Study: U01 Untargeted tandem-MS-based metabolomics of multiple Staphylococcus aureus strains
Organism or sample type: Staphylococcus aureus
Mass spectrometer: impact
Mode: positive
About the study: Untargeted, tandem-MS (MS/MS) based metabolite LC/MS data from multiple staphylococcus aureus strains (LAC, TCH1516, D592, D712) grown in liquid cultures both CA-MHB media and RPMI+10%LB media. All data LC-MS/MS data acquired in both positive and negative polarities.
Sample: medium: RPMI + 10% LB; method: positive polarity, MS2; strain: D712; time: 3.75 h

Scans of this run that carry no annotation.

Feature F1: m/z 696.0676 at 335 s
large, >25% at m/z 245.1084; 200.1365.
small, <25% at m/z 455.2567; 583.3062; 622.0385; 228.1321; 342.1788; 472.2838; 620.3297; 638.3436.

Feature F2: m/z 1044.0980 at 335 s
large, >25% at m/z 245.1114; 827.4117; 583.3233.
small, <25% at m/z 828.4297; 246.1160; 373.1677; 355.1754; 638.3386; 584.3134; 355.1535.

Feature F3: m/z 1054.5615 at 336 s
large, >25% at m/z 245.1070; 827.4250; 941.5028; 1054.5496.
small, <25% at m/z 583.3208; 583.2964; 819.4351; 200.1338; 941.0265; 828.4178.

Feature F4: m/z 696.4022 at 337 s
large, >25% at m/z 245.1175; 200.1299.
small, <25% at m/z 217.1328; 583.3613; 584.3246; 342.1743; 246.1277; 455.2524; 197.1331; 583.3321.

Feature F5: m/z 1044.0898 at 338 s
large, >25% at m/z 245.1109; 827.4261; 583.3241; 828.4300.
small, <25% at m/z 584.3348; 246.1132; 355.1592; 1032.6068; 555.3376; 455.2521.

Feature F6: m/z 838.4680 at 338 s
large, >25% at m/z 245.1108; 583.3145.
small, <25% at m/z 653.3608; 340.1626; 821.4121; 453.2514; 822.4259; 246.1141; 453.2297; 827.4290.

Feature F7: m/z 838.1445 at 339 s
large, >25% at m/z 245.1159; 583.3284.
small, <25% at m/z 340.1643; 342.1783; 453.2360; 827.4366; 653.3603; 584.3359; 455.2674; 246.1147.

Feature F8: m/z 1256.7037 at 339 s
large, >25% at m/z 827.4208; 245.1126; 583.3202; 653.3600; 828.4205.
small, <25% at m/z 584.3361; 355.1637; 926.4903; 453.2490; 654.3883.

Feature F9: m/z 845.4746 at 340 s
large, >25% at m/z 245.1129; 843.4160; 653.3582; 583.3093; 455.2620.
small, <25% at m/z 340.1621; 583.3555; 827.4313; 453.2593; 682.4097.

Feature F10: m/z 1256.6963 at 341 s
large, >25% at m/z 245.1095; 827.4168; 583.3209; 828.4259; 653.3526; 654.3574.
small, <25% at m/z 584.3187; 926.5079; 1032.5992; 455.2672.

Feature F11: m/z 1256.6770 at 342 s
large, >25% at m/z 827.4055; 245.1177; 583.3311; 653.3448; 827.4893; 828.3994; 635.3696; 455.2507; 355.1478.
small, <25% at m/z 828.4768.

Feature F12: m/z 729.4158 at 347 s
large, >25% at m/z 344.1768; 200.1341; 583.3244; 227.0991; 342.1746; 638.3330; 584.3385; 228.1354.
small, <25% at m/z 455.2439; 199.0981.

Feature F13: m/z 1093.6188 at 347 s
large, >25% at m/z 344.1789; 926.4899; 227.1015.
small, <25% at m/z 583.3229; 927.4938; 345.1878; 199.1128; 455.2609; 584.2984; 247.1295.

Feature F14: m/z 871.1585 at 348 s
large, >25% at m/z 344.1786; 583.3239; 227.1044; 653.3544.
small, <25% at m/z 453.2383; 340.1554; 342.1824; 584.3229; 345.1831; 455.2701.

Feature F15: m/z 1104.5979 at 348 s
large, >25% at m/z 344.1756; 926.5109; 990.5382; 991.0042.
small, <25% at m/z 227.0923; 991.5376; 990.5845; 927.5239; 583.3246; 583.2924.

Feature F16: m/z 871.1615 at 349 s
large, >25% at m/z 344.1799; 583.3176; 653.3574; 227.1026.
small, <25% at m/z 199.1066; 453.2425; 340.1623; 455.2596; 226.1195; 638.3341.

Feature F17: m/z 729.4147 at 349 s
large, >25% at m/z 200.1391; 344.1778; 583.3241; 199.1073; 227.0993; 342.1787; 455.2563; 228.1364; 638.3461; 584.3165.

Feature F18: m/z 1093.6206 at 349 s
large, >25% at m/z 344.1813; 926.5013; 927.5070; 583.3280.
small, <25% at m/z 227.1048; 345.1850; 199.1112; 1032.5995; 472.2372; 584.3185.

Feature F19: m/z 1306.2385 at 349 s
large, >25% at m/z 344.1808; 926.4971; 927.4969; 653.3607; 583.3296.
small, <25% at m/z 227.1018; 654.3695; 345.1855; 928.4902; 635.3480.

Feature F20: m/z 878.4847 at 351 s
large, >25% at m/z 344.1784; 583.3287.
small, <25% at m/z 227.1038; 653.3634; 340.1589; 453.2402; 199.1091; 638.3434; 455.2628; 654.3700.

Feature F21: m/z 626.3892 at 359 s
large, >25% at m/z 623.0316; 624.0593.
small, <25% at m/z 360.2010; 541.0137; 559.0525; 622.0479; 239.2053; 263.1353; 558.9866; 477.9941.

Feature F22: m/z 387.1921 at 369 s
large, >25% at m/z 175.0124; 331.1216.
small, <25% at m/z 275.0658; 231.0759; 227.0316; 176.0071; 332.1347; 175.0846; 332.1158; 249.0758.

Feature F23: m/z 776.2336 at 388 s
large, >25% at m/z 355.0682; 299.0603; 371.1038; 223.0625; 429.0846; 359.0264.
small, <25% at m/z 281.0487; 356.0689; 357.0700; 225.0419.

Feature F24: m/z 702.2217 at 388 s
large, >25% at m/z 355.0685; 223.0603; 299.0604; 285.0098; 356.0687; 359.0246.
small, <25% at m/z 225.0415; 429.0902; 281.0528; 371.1009.

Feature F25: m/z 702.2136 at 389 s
large, >25% at m/z 355.0695; 223.0630; 299.0614; 356.0717; 359.0312; 371.0975.
small, <25% at m/z 429.0914; 285.0084; 225.0492; 341.0212.

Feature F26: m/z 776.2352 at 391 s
large, >25% at m/z 355.0675; 299.0631; 356.0662; 371.1030; 359.0259; 223.0627.
small, <25% at m/z 285.0070; 225.0407; 357.0639; 429.0878.

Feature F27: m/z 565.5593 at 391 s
large, >25% at m/z 282.2817; 310.3134.
small, <25% at m/z 327.3358; 281.2967; 299.3093; 311.3125; 283.2812; 309.3228; 300.3114; 309.3589.

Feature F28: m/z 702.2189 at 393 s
large, >25% at m/z 355.0718; 356.0724; 223.0641; 299.0603; 359.0310; 285.0040.
small, <25% at m/z 281.0502; 371.0956; 429.0981; 300.0580.

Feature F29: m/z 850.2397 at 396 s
large, >25% at m/z 355.0723; 429.0915.
small, <25% at m/z 356.0699; 223.0649; 299.0674; 359.0190; 446.1116; 356.0437; 430.0908; 341.0137.

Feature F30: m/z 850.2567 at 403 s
large, >25% at m/z 355.0679; 356.0689; 223.0649; 359.0259.
small, <25% at m/z 371.0927; 299.0661; 429.0938; 371.1155; 430.0805; 281.0542.

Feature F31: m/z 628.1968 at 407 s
large, >25% at m/z 355.0677; 223.0624; 299.0580; 285.0078; 356.0658; 357.0677; 225.0418; 359.0291.
small, <25% at m/z 281.0491; 266.9938.

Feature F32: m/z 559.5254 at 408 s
large, >25% at m/z 133.0777; 225.0545; 259.9728; 271.2562; 217.1256; 310.2898; 125.0945; 224.0649; 223.0446; 357.0493.

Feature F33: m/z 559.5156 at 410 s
large, >25% at m/z 559.5211.
small, <25% at m/z 356.9850; 235.1960; 308.0835; 223.0605; 356.0782; 208.0413; 343.0692; 557.5503; 186.9853.

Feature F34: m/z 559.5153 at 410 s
large, >25% at m/z 559.5195.
small, <25% at m/z 325.2954; 184.9021; 299.1162; 173.0872; 557.5674; 127.1095; 175.0128; 471.3988; 288.0154.

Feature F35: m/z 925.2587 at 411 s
large, >25% at m/z 355.0695; 371.1028; 356.0713; 429.0841; 299.0667; 359.0266; 297.0815; 445.1175; 285.0174.
small, <25% at m/z 430.0808.

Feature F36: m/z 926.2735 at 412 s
large, >25% at m/z 355.0658; 371.1013; 357.0666; 429.0784; 356.0645; 359.0264; 299.0629.
small, <25% at m/z 225.0481; 445.1134; 285.0083.

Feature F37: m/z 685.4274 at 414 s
large, >25% at m/z 685.4311.
small, <25% at m/z 355.0690; 356.0773; 359.0289; 225.0467; 361.0274; 299.0648; 207.0251; 239.0923; 286.0108.

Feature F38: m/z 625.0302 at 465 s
large, >25% at m/z 622.0275; 623.0303.
small, <25% at m/z 540.0029; 558.0137; 477.9873; 393.9690; 541.0140; 415.9749; 475.9927; 455.9858.

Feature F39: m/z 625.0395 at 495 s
large, >25% at m/z 622.0347; 623.0366.
small, <25% at m/z 540.0106; 477.9922; 558.0223; 541.0149; 475.9895; 455.9907; 413.9707; 393.9700.

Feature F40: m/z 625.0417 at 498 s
large, >25% at m/z 622.0325; 623.0394.
small, <25% at m/z 540.0074; 558.0192; 477.9897; 393.9720; 541.0101; 455.9869; 475.9956; 413.9805.

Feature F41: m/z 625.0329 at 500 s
large, >25% at m/z 622.0182; 623.0213.
small, <25% at m/z 539.9991; 477.9858; 558.0094; 393.9657; 541.0018; 475.9933; 455.9797; 413.9701.

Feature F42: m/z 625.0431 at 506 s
large, >25% at m/z 622.0165; 623.0206.
small, <25% at m/z 540.0018; 477.9897; 393.9715; 558.0120; 475.9929; 541.0084; 455.9836; 415.9684.

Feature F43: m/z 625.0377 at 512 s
large, >25% at m/z 622.0245; 623.0273.
small, <25% at m/z 540.0011; 477.9824; 558.0090; 393.9645; 541.0046; 475.9842; 413.9701; 415.9697.

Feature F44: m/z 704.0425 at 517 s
large, >25% at m/z 644.0146.
small, <25% at m/z 645.0310; 622.0313; 140.0699; 167.0006; 129.1008; 481.9959; 645.9968; 277.1664; 501.0237.

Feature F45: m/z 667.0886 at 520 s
large, >25% at m/z 622.0346.
small, <25% at m/z 623.0285; 540.0103; 558.0236; 624.0426; 622.1718; 477.9131; 411.3481; 353.9116; 430.0644.

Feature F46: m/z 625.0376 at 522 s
large, >25% at m/z 622.0230; 623.0272.
small, <25% at m/z 540.0051; 477.9874; 558.0137; 455.9796; 393.9637; 540.9977; 475.9881; 413.9681.

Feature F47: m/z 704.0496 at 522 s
large, >25% at m/z 644.0063.
small, <25% at m/z 643.9385; 645.0291; 82.9416; 601.9933; 176.0560; 86.0928; 336.0349; 453.0751; 461.0067.

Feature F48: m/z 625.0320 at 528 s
large, >25% at m/z 622.0368; 623.0411.
small, <25% at m/z 540.0101; 477.9937; 558.0255; 455.9950; 393.9734; 541.0139; 475.9970; 415.9777.

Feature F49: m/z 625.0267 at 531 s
large, >25% at m/z 622.0312; 623.0338.
small, <25% at m/z 540.0074; 477.9927; 558.0139; 541.0100; 393.9728; 455.9865; 475.9972; 415.9698.

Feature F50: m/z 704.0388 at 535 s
large, >25% at m/z 644.0116.
small, <25% at m/z 645.0174; 602.0254; 516.7694; 417.3804; 392.0128; 425.7658; 210.9088; 698.0376; 185.0350.

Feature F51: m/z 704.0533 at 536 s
large, >25% at m/z 644.0120.
small, <25% at m/z 645.0310; 644.9825; 406.0421; 410.8440; 134.9992; 549.4205; 602.0038; 268.9071; 436.0171.

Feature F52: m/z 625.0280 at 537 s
large, >25% at m/z 622.0292; 623.0330.
small, <25% at m/z 540.0069; 477.9918; 558.0166; 541.0120; 475.9979; 393.9727; 455.9864; 413.9789.

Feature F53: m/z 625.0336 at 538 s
large, >25% at m/z 622.0237; 623.0269.
small, <25% at m/z 540.0038; 477.9827; 558.0146; 393.9694; 475.9987; 541.0045; 455.9844; 331.9541.

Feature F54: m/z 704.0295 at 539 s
large, >25% at m/z 644.0164.
small, <25% at m/z 602.0184; 645.0048; 185.0477; 454.9333; 153.9902; 86.0977; 102.9652; 650.8124; 278.9364.

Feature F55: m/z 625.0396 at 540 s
large, >25% at m/z 622.0233; 623.0266.
small, <25% at m/z 540.0032; 477.9864; 558.0134; 475.9945; 541.0069; 455.9823; 393.9671; 415.9711.

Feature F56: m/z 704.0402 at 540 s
large, >25% at m/z 644.0025.
small, <25% at m/z 645.0182; 602.0011; 644.9623; 602.0462; 398.9791; 622.0452; 324.7831; 288.9200; 452.0578.
